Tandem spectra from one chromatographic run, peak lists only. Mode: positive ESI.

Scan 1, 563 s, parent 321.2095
main peaks (20-100%)	195.1978, 303.2210
other peaks (0-20%)	89.0428, 109.0699, 123.0477, 125.1136, 149.1416, 169.0506, 170.9992, 190.9275, 193.1476, 197.1973, 233.0856, 261.2359, 263.0719, 264.0846, 275.1798, 279.1248, 281.0620, 285.2107, 293.1511, 304.3221

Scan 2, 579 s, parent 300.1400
main peaks (20-100%)	283.1875
other peaks (0-20%)	93.0987, 111.1297, 114.0726, 139.0401, 141.0032, 168.0171, 210.1050, 219.1537, 229.1533, 239.2705, 240.1332, 258.0612, 264.1463, 268.1704, 284.0074

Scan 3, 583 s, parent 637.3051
main peaks (20-100%)	392.9916, 581.1761
other peaks (0-20%)	306.9292, 336.9482, 363.1665, 413.1036, 449.0965, 469.0785, 525.1941, 619.4976, 628.8896

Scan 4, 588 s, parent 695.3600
main peaks (20-100%)	610.2150, 611.1932, 634.9308, 637.5916, 651.3721, 659.1570, 677.4142, 678.6102
other peaks (0-20%)	311.2028, 397.1967, 407.1453, 457.1749, 592.0814, 597.4594, 613.4812, 621.4414, 632.6195, 636.0991, 636.8516, 649.4756, 660.1130, 676.6380

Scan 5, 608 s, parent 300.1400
main peaks (20-100%)	170.1903, 215.1574, 240.1514, 241.0899, 283.2819
other peaks (0-20%)	114.1476, 139.0337, 150.1389, 196.0376, 230.1871, 239.2806, 245.0892, 265.2896, 270.1823

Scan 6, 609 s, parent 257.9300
main peaks (20-100%)	196.9807, 212.7751, 221.9854, 223.0023, 240.2144, 241.2335
other peaks (0-20%)	106.0581, 114.9378, 121.1648, 129.0862, 133.0712, 140.1022, 147.1257, 151.0201, 171.9356, 185.2299, 186.1667, 199.1022, 200.2187, 214.9928, 226.1375, 239.2854

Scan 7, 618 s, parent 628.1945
main peaks (20-100%)	223.0282, 355.1817, 371.0515, 415.2924, 445.1704, 593.1709, 609.2678, 610.3691, 611.3372
other peaks (0-20%)	341.2825, 372.1891, 385.2812, 444.2875, 467.3874, 468.4737, 509.3096, 543.2641, 567.3637, 569.1986, 570.3632, 584.4034, 596.8879

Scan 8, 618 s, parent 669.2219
main peaks (20-100%)	163.1032, 164.9235, 303.8051, 306.8522, 325.1406, 328.8336, 377.4244, 395.6571, 410.7141, 411.0809, 436.8266, 449.5377
other peaks (0-20%)	103.9326, 405.4824

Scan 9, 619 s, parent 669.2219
main peaks (20-100%)	584.1087, 651.2495
other peaks (0-20%)	357.1610, 526.4976, 533.1327, 539.2344, 549.3613, 557.2482, 569.3982, 570.6045, 582.2902, 585.1550, 605.7610, 608.3854, 610.4282, 611.2858, 613.2682, 632.8217, 634.5677, 637.3220, 660.2733, 660.9578

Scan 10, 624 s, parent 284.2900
main peaks (20-100%)	133.0579, 199.9477, 223.1821, 224.1648, 225.9661, 238.2314, 242.1579, 248.2495, 266.2116, 267.1863
other peaks (0-20%)	121.1032, 163.0381, 174.0594, 186.1614, 196.1603, 198.2189, 225.0482, 227.1878, 249.2542, 252.2481, 256.0878, 268.0357

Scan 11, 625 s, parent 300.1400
main peaks (20-100%)	264.0794, 282.2015, 283.1124
other peaks (0-20%)	99.9752, 123.0881, 145.0817, 150.9752, 168.0789, 171.0142, 182.9688, 187.0311, 227.1994, 236.0948, 240.1318, 240.9880, 243.9767, 245.0903, 246.2065, 247.1369, 254.0911, 258.8629, 265.1782

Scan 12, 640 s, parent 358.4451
main peaks (20-100%)	207.1858, 284.2141, 291.2401, 331.1185, 340.3229, 341.2636
other peaks (0-20%)	110.1128, 114.9933, 130.0466, 165.9015, 180.1320, 184.9241, 209.0421, 216.9695, 266.2649, 279.8036, 300.1372, 300.9288, 312.2382, 314.1514, 323.1623, 342.1481

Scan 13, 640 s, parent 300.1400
main peaks (20-100%)	110.0638, 240.0606, 245.0701, 282.1241, 283.1168, 287.8556
other peaks (0-20%)	99.9677, 114.0005, 124.0473, 125.0930, 168.1523, 170.0776, 178.2191, 192.9183, 194.8395, 225.1789, 226.0749, 239.1842, 241.2813, 255.1945, 258.1727, 261.9861

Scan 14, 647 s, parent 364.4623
main peaks (20-100%)	320.2329, 346.3824, 347.2740
other peaks (0-20%)	185.1100, 205.1041, 234.0443, 250.9472, 252.1812, 255.2553, 277.0556, 282.2822, 284.9370, 291.1945, 300.8792, 302.1088, 303.9460, 308.0958, 319.1795, 323.0251, 328.3686, 329.2154, 335.1163

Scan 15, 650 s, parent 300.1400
main peaks (20-100%)	168.0382, 209.1175, 242.1514, 282.2505, 283.1646
other peaks (0-20%)	81.0068, 99.9742, 117.9897, 139.9053, 142.0836, 166.1194, 174.9186, 184.9448, 198.1263, 224.2005, 240.2375, 253.1277, 264.1424, 265.2153, 267.1807, 269.3091, 272.2312

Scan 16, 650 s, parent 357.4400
main peaks (20-100%)	357.4397
other peaks (0-20%)	356.3495, 356.4334, 357.1476, 357.3081, 357.3492, 357.3700

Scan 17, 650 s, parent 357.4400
main peaks (20-100%)	265.1172, 283.2923, 339.2233, 340.2420
other peaks (0-20%)	110.9185, 115.0759, 123.0466, 139.1546, 141.0851, 155.1569, 181.0248, 195.0894, 225.1423, 231.1665, 245.2997, 255.2093, 291.3007, 299.2245, 313.7832, 315.1598, 321.2290, 341.2434

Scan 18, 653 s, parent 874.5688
main peaks (20-100%)	577.5018, 645.2197, 789.2581, 811.5692, 814.0125, 814.6982, 856.7419, 857.6313, 874.5730
other peaks (0-20%)	533.1324, 601.5782, 662.1966, 699.2142, 738.5120, 776.6851, 815.6372, 816.5892, 829.7328, 838.9526, 840.4622, 856.0557, 865.6328

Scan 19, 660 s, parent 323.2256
main peaks (20-100%)	305.2540, 306.3314
other peaks (0-20%)	137.1237, 141.0718, 155.2030, 169.1011, 175.0798, 179.1394, 209.0646, 211.1249, 221.2305, 235.1894, 249.1722, 251.2483, 263.2742, 265.2914, 277.2289, 281.3455, 291.3145, 293.7924, 295.1475, 304.3033

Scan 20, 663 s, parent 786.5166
main peaks (20-100%)	184.0187, 502.2512, 701.3618, 704.8188, 705.5293, 726.5052, 727.3173, 728.5328, 729.5884, 750.3181, 751.5214, 767.7549, 768.5058, 769.4780, 786.5096
other peaks (0-20%)	311.2794, 350.2228, 567.7780, 581.3794, 629.4947, 744.4548, 766.7422

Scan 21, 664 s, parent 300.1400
main peaks (20-100%)	99.1099, 123.1618, 125.0886, 153.0766, 158.1054, 166.0850, 200.1313, 206.8059, 212.2641, 226.1099, 227.2508, 239.8445, 244.7983, 246.2927, 254.2563, 256.3203, 258.2853, 258.9647
other peaks (0-20%)	182.1262, 236.2692, 241.9576

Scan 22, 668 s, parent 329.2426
main peaks (20-100%)	268.2638, 329.2430
other peaks (0-20%)	98.9840, 164.9207, 183.0635, 197.0783, 215.0709, 216.0739, 226.8863, 255.1209, 283.2633, 284.2640

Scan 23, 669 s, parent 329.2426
main peaks (20-100%)	252.9489, 268.2792
other peaks (0-20%)	137.1441, 181.0689, 183.0914, 186.0662, 197.1555, 237.2598, 251.0392, 255.1918, 268.9817, 273.2050, 283.2032, 284.1325, 311.2115, 312.2826

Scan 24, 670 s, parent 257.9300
main peaks (20-100%)	201.0138, 230.1600, 239.1580, 240.2115, 241.0338
other peaks (0-20%)	109.0542, 119.0517, 127.9668, 139.1240, 142.0576, 171.1226, 181.1862, 197.1737, 198.2316, 203.1559, 211.0273, 212.0523, 213.0381, 222.9702, 226.0472, 229.1451, 241.8145

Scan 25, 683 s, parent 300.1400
main peaks (20-100%)	142.1681, 282.2186, 283.2284
other peaks (0-20%)	153.1044, 159.9676, 163.1713, 168.0727, 171.2134, 186.0777, 212.2357, 213.2678, 223.1790, 225.1542, 245.1319, 247.1888, 258.0960, 258.9568, 265.1510, 268.3098

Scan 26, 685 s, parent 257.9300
main peaks (20-100%)	196.9699, 239.1703, 240.1545, 241.2202
other peaks (0-20%)	99.0913, 131.0732, 137.0351, 152.1192, 167.9948, 173.0315, 179.9947, 183.1492, 198.1943, 212.0886, 215.1253, 216.1065, 220.2396, 223.0010, 226.2048, 228.9918, 230.2290, 235.9406

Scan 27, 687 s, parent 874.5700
main peaks (20-100%)	575.6085, 760.4788, 777.4026, 789.2040, 790.3159, 814.8419, 815.8135, 821.0544, 838.5092, 856.4358, 857.4633
other peaks (0-20%)	577.5974, 601.6111, 699.5688, 712.3085, 739.3604, 773.7503, 799.4135, 806.7142, 816.5572, 828.5845, 847.2503

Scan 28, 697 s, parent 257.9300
main peaks (20-100%)	215.0791, 240.1901, 241.2068
other peaks (0-20%)	89.9342, 112.9789, 138.0325, 139.1504, 145.1179, 147.1112, 165.0558, 168.1671, 186.1107, 197.0355, 198.0800, 204.1302, 211.1296, 212.1749, 213.0775, 214.1495, 216.1247, 223.1013, 239.1785

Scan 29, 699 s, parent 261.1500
main peaks (20-100%)	93.9443, 98.0168, 113.8873, 128.9034, 130.0651, 150.0097, 161.1759, 181.0080, 243.2099

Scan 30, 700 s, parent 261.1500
main peaks (20-100%)	243.1457
other peaks (0-20%)	121.0584, 125.1048, 137.0454, 138.8172, 149.0741, 159.0898, 163.1650, 165.1561, 175.9616, 177.0798, 188.7717, 191.1411, 197.1208, 201.1415, 201.9595, 218.0276, 220.1508, 225.1779, 226.9725, 229.0151, 244.2124

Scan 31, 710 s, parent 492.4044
main peaks (20-100%)	264.1351, 379.8833, 433.1652, 456.1714, 474.3613, 475.2547, 484.3010
other peaks (0-20%)	204.9547, 236.1152, 317.1197, 361.9749, 371.2141, 391.2094, 393.2527, 394.3526, 407.2986, 429.0858, 432.3746, 446.2019, 450.3052, 457.1372, 462.5441

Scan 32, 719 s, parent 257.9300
main peaks (20-100%)	213.2540, 230.2419, 240.2235, 241.1840
other peaks (0-20%)	109.9568, 117.1236, 130.9237, 133.0776, 155.0449, 157.1971, 175.1913, 198.2365, 215.1503, 216.1689, 217.1067, 221.0941, 222.2491, 223.0877, 233.0833, 239.0665

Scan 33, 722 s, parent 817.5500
main peaks (20-100%)	576.1575, 632.1857
other peaks (0-20%)	219.0808, 688.2402, 800.6302

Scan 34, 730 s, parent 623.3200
main peaks (20-100%)	433.1546, 434.1576, 623.3176
other peaks (0-20%)	147.1171, 148.1204, 189.1641, 190.1673, 223.0524, 239.0469, 244.9978, 295.1096, 296.1131, 321.0294, 377.0917, 378.0954, 435.1600, 510.1889, 566.2515

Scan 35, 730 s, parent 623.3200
main peaks (20-100%)	433.0954, 434.0900, 435.0736, 510.1221, 566.1882, 567.1531
other peaks (0-20%)	222.9891, 244.8385, 279.0392, 280.0554, 295.0263, 320.9531, 336.0998, 351.1216, 352.0928, 377.0052, 378.0748, 453.0606, 454.0571, 509.1048, 511.1250, 565.2008

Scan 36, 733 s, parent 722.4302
main peaks (20-100%)	471.1339, 621.3879, 659.3076, 705.6049
other peaks (0-20%)	179.1847, 247.1917, 370.0773, 547.3677, 598.3708, 605.3965, 623.4163, 624.2644, 639.8903, 660.1531, 661.2289, 662.4554, 664.4191, 676.9727, 678.2885, 679.2203, 703.6491, 704.6181

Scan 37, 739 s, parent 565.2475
main peaks (20-100%)	509.1795
other peaks (0-20%)	215.1950, 271.1936, 279.0996, 335.1555, 453.0456

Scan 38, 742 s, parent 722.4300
main peaks (20-100%)	704.5733, 705.4476
other peaks (0-20%)	183.9894, 279.0647, 291.1534, 387.6890, 534.4313, 542.4399, 579.2759, 586.4455, 621.1166, 624.2673, 637.1695, 659.2473, 660.3369, 661.4594, 662.4406, 663.5698, 679.1797, 686.5511, 687.4641, 703.6118

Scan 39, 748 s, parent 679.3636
main peaks (20-100%)	661.4954, 662.3940
other peaks (0-20%)	256.1852, 309.3599, 311.1465, 353.2476, 368.3464, 383.3422, 397.3433, 425.2794, 475.1862, 486.3887, 513.2274, 520.4504, 549.3137, 563.4539, 594.3693, 616.2898, 619.2924, 621.4222, 635.4404, 637.2072

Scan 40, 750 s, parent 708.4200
main peaks (20-100%)	531.4481, 621.2841, 622.3724, 623.2753, 647.5943, 648.3955, 689.7038, 690.5149, 691.4066
other peaks (0-20%)	353.2417, 371.2740, 519.3029, 561.5414, 565.3392, 593.5776, 645.4315, 650.5578, 652.3549, 667.4368, 672.1791, 676.4222, 700.3025

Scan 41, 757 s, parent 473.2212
main peaks (20-100%)	361.1929, 417.1590, 417.2560, 473.2219
other peaks (0-20%)	117.0101, 147.0208, 147.1174, 165.0314, 210.9928, 229.0029, 305.0337, 305.1304, 361.0963

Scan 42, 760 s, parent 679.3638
main peaks (20-100%)	594.1834, 619.3557, 621.3005, 623.4126, 661.4987, 662.5035
other peaks (0-20%)	273.2658, 276.3318, 327.8370, 343.4084, 381.2188, 408.0895, 506.3808, 513.2413, 559.2965, 613.6788, 635.2925, 643.3784, 644.5082, 649.2788, 653.3480, 660.6713

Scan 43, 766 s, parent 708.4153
main peaks (20-100%)	437.1451, 572.0684, 620.2806, 621.3361, 622.2433, 623.1513, 623.9800, 648.0214, 648.9816, 650.2711, 655.6736, 663.4899, 688.6183, 689.4420, 690.3315, 691.3623, 708.4078
other peaks (0-20%)	387.1600, 535.3052, 626.9160, 651.2695, 673.0506

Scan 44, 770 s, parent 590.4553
main peaks (20-100%)	573.3282
other peaks (0-20%)	505.0974, 510.8487, 530.0237, 572.4307

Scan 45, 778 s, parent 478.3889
main peaks (20-100%)	392.9783, 419.1008, 460.3186, 461.3428
other peaks (0-20%)	165.0912, 241.2742, 297.2845, 306.9001, 343.1219, 347.3883, 391.1874, 397.1182, 404.1876, 405.2275, 417.7086, 418.4380, 420.2418, 421.4774, 422.4733, 436.3920, 446.2674, 469.5685

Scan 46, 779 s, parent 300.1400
main peaks (20-100%)	100.1398, 205.1320, 282.2577, 283.3111, 291.9516
other peaks (0-20%)	110.0240, 111.1005, 114.0816, 118.0727, 148.8974, 153.1843, 182.1797, 198.2037, 198.8481, 224.1051, 258.0827, 259.1893, 264.0926, 265.2162, 267.9297

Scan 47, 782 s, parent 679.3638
main peaks (20-100%)	621.2677, 661.4932, 662.4546
other peaks (0-20%)	271.1732, 291.1693, 335.3031, 513.0058, 549.2057, 561.2616, 563.2219, 581.3745, 594.1210, 614.3657, 616.1618, 617.1529, 618.7903, 619.5289, 623.4286, 633.6536, 636.8254, 660.5743, 667.9219

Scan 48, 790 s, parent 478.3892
main peaks (20-100%)	349.1460, 391.2894, 392.9750, 419.2099, 460.3129, 461.2293, 478.3943
other peaks (0-20%)	168.0581, 241.2361, 297.3369, 347.4152, 357.1810, 369.2016, 394.0698, 405.2520, 415.1972, 417.3643, 418.2799, 420.3419, 421.3883, 443.3428, 469.2358

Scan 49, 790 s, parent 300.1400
main peaks (20-100%)	240.0073, 282.2234, 283.1797
other peaks (0-20%)	105.9668, 128.0349, 141.0474, 186.0406, 197.9897, 199.0208, 212.0615, 226.0201, 236.1729, 236.9391, 239.2091, 241.8820, 244.0950, 255.2680, 257.9620, 259.0556, 270.2763, 272.1706

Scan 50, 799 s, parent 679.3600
main peaks (20-100%)	661.4083, 662.4092
other peaks (0-20%)	291.1391, 335.3131, 432.8665, 543.0543, 559.6493, 594.1512, 595.1462, 618.7090, 619.4175, 620.6443, 621.2586, 623.3171, 635.2631, 648.7321, 660.6377

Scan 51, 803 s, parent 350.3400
main peaks (20-100%)	171.1047, 218.0711
other peaks (0-20%)	86.0220, 143.0194, 144.0348, 189.0895, 332.2020

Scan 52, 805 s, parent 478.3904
main peaks (20-100%)	297.3570, 349.1829, 357.1312, 392.8605, 405.2547, 419.0168, 420.2163, 423.1629, 460.3457, 461.2925
other peaks (0-20%)	167.9657, 250.1492, 348.0188, 350.3634, 358.1404, 379.3381, 386.3205, 391.1486, 403.3809, 404.1370, 418.0811, 437.0558

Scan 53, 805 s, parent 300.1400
main peaks (20-100%)	209.1799, 241.2854, 282.2962, 283.2535, 283.9029
other peaks (0-20%)	124.0816, 166.1185, 167.9510, 182.8489, 194.1065, 212.0981, 230.0465, 232.0061, 243.8438, 245.1962, 245.9293, 257.8260, 264.0200, 265.2709, 268.2794, 275.9504

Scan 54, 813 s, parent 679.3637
main peaks (20-100%)	619.4410, 661.3162, 662.3196
other peaks (0-20%)	174.8700, 297.1490, 399.1453, 408.1932, 421.1002, 543.4263, 575.2118, 581.2092, 594.1757, 595.0247, 599.3150, 605.4199, 617.4487, 618.4761, 620.5402, 621.4318, 623.4108, 631.5807, 643.4918

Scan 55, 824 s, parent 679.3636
main peaks (20-100%)	661.2123, 662.3469
other peaks (0-20%)	197.1370, 291.1745, 325.0970, 337.1001, 354.1886, 379.1297, 489.2853, 561.4552, 574.7055, 586.2547, 591.3716, 594.0872, 605.3608, 619.0708, 621.3067, 623.3999, 633.6592, 636.7877, 642.8135, 670.6445

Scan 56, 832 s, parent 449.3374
main peaks (20-100%)	431.3189, 432.4383
other peaks (0-20%)	123.0555, 135.1260, 231.2693, 233.2023, 311.1703, 346.3671, 349.1675, 361.3343, 363.7963, 365.1767, 368.9818, 385.9424, 387.1848, 389.3555, 390.4284, 391.1302, 413.4135, 419.2610, 440.1279, 440.9902

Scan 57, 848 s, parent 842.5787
main peaks (20-100%)	485.1891, 493.0846, 595.3699, 748.0704, 757.3576, 782.3635, 783.5225, 799.4397, 824.5745, 825.3869
other peaks (0-20%)	406.0359, 410.2853, 431.2274, 467.8732, 511.4462, 543.3276, 565.6282, 695.4683, 712.8985, 767.0302, 796.8591, 815.9783

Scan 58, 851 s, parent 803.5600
main peaks (20-100%)	219.0676, 220.0657, 786.4107
other peaks (0-20%)	203.0467, 204.0569, 221.0846, 413.2017, 729.3029, 730.3970, 784.5052, 785.6606

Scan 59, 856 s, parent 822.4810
main peaks (20-100%)	604.3138, 766.4180, 804.5224
other peaks (0-20%)	518.3641, 548.2963, 737.0729, 762.4799, 763.5327

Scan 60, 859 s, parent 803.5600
main peaks (20-100%)	219.0653, 220.0655, 786.3806
other peaks (0-20%)	203.0151, 204.0544, 221.0534, 413.2652, 729.5145, 730.3660, 785.4913

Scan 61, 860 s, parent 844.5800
main peaks (20-100%)	264.2712, 520.4916, 758.4189, 759.4661, 785.5539, 800.5352, 826.6374
other peaks (0-20%)	314.3448, 360.2666, 392.2349, 408.1181, 502.5364, 504.7125, 547.2817, 743.0433, 764.6649, 770.3268, 781.4553, 787.1568, 788.3611, 813.0486, 834.6285

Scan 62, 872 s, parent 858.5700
main peaks (20-100%)	722.2850, 773.1107, 795.6851, 800.2557, 823.1142, 840.3275, 841.3455
other peaks (0-20%)	376.3604, 432.3342, 700.6226, 709.7775, 713.4295, 727.4482, 736.8013, 761.1822, 770.5933, 773.7767, 796.6047, 798.5519, 813.2061, 819.9088, 831.1276

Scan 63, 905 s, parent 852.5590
main peaks (20-100%)	184.1324, 789.3945, 792.7230, 834.6061, 835.6122, 852.5532
other peaks (0-20%)	286.8843, 412.3181, 468.2931, 512.3250, 553.7224, 579.5052, 663.6758, 767.4123, 790.5792, 791.9908, 794.0044, 794.7290, 795.3666, 810.1082, 817.3885, 842.6412

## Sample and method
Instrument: LTQ Velos ETD
Run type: pooled QC
Method: LC-MS/MS lipidomics, positive mode
Project: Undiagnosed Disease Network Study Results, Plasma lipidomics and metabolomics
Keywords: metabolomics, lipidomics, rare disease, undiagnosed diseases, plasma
